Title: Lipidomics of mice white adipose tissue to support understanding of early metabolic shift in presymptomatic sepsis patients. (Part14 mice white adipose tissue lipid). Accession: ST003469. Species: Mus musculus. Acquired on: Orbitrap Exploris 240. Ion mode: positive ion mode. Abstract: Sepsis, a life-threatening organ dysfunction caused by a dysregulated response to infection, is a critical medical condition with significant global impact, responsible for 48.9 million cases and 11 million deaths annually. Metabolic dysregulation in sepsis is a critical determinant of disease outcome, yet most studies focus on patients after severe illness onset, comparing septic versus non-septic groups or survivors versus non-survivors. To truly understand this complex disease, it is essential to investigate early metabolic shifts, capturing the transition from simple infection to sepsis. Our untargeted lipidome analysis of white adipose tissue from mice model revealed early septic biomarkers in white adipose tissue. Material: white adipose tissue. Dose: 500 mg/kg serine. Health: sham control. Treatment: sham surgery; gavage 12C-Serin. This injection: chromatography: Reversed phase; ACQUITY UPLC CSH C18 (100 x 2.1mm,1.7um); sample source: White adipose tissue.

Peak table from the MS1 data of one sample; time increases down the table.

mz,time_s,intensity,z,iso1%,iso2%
833.748,983,9.3e5,-,-,-
870.834,983,7.2e5,-,-,-
801.694,983,6.0e5,-,-,-
913.893,983,4.5e5,-,-,-
900.882,983,4.3e5,-,-,-
708.512,983,2.8e5,-,-,-
470.369,983,2.6e5,-,-,-
801.587,983,2.2e5,-,-,-
709.517,983,2.2e5,-,-,-
426.343,983,1.9e5,-,-,-
817.669,983,1.9e5,-,-,-
610.184,983,1.6e5,-,-,-
777.573,983,1.4e5,-,-,-
843.684,984,1.2e6,1,73,-
855.814,984,1.0e6,-,-,-
973.798,984,5.7e5,2,141,-
738.550,984,4.8e5,-,-,-
600.469,984,2.5e5,-,-,-
570.548,984,2.2e5,-,-,-
810.599,984,2.1e5,-,-,-
852.794,985,1.4e6,-,-,-
889.800,986,1.1e6,-,-,-
947.730,987,1.1e6,-,-,-
941.828,987,1.1e6,-,-,-
575.504,987,9.7e5,-,-,-
218.699,987,7.9e5,-,-,-
773.688,987,1.5e6,-,-,-
601.519,987,1.3e6,-,-,-
915.815,987,1.1e6,-,-,-
964.718,987,8.7e5,-,-,-
227.450,987,7.6e5,-,-,-
968.865,989,1.7e6,1,59,-
954.847,989,9.5e5,-,-,-
1174.331,989,7.3e5,2,170,-
924.737,989,6.3e5,-,-,-
948.748,990,7.0e5,-,-,-
952.833,990,3.1e5,-,-,-
572.437,990,2.1e5,-,-,-
722.528,991,3.1e5,-,-,-
779.241,991,1.8e5,-,-,-
584.473,991,1.5e5,-,-,-
700.427,991,1.4e5,-,-,-
1010.305,991,2.5e5,2,163,-
776.233,991,1.5e5,-,-,-
764.785,991,1.5e5,-,-,-
953.836,992,2.0e5,-,-,-
216.923,992,1.6e5,-,-,-
288.922,993,4.6e5,-,-,-
810.755,993,7.8e5,1,57,17
841.726,993,6.8e5,1,59,16
866.818,993,5.0e5,1,63,16
815.710,993,4.0e5,1,60,23
893.837,993,3.9e5,-,-,-
705.583,993,2.4e5,1,49,-
685.436,993,1.8e5,-,-,-
836.770,994,1.3e6,1,54,22
867.742,994,1.3e6,1,57,19
883.715,994,6.9e5,1,51,28
857.699,994,3.2e5,1,56,-
920.856,994,3.0e5,1,25,-
831.684,994,1.6e5,1,54,-
909.731,995,8.2e5,1,60,28
1211.340,995,4.1e5,2,226,-
893.757,996,1.7e6,1,54,17
914.817,996,1.1e6,1,68,-
970.880,996,5.5e5,1,64,-
919.773,996,5.2e5,1,62,23
935.747,996,3.2e5,1,61,37
217.105,997,1.5e5,-,-,-
1248.348,1001,2.9e5,2,222,-
708.512,1001,2.9e5,-,-,-
556.442,1001,2.6e5,-,-,-
610.185,1001,1.4e5,-,-,-
406.121,1001,1.3e5,-,-,-
738.550,1002,5.1e5,1,25,54
748.547,1002,3.6e5,-,-,-
512.416,1002,2.8e5,-,-,-
758.223,1002,2.7e5,-,-,-
642.477,1002,2.6e5,-,-,-
898.785,1002,2.5e5,-,-,-
810.602,1002,2.4e5,2,84,-
577.519,1002,2.4e5,-,-,-
764.574,1002,2.3e5,-,-,-
440.358,1002,2.2e5,-,-,-
846.705,1002,2.0e5,-,-,-
778.234,1002,1.9e5,-,-,-
672.411,1002,1.7e5,-,-,-
251.047,1002,1.5e5,-,-,-
408.368,1002,1.4e5,-,-,-
214.090,1002,1.4e5,-,-,-
522.204,1002,1.3e5,-,-,-
829.725,1003,7.7e5,1,72,19
866.819,1003,6.6e5,1,52,-
917.829,1003,5.8e5,-,-,-
716.523,1003,3.8e5,-,-,-
975.761,1003,3.2e5,-,-,-
468.390,1003,2.9e5,-,-,-
939.714,1003,2.8e5,-,-,-
753.555,1003,2.8e5,-,-,-
701.192,1003,2.2e5,3,106,-
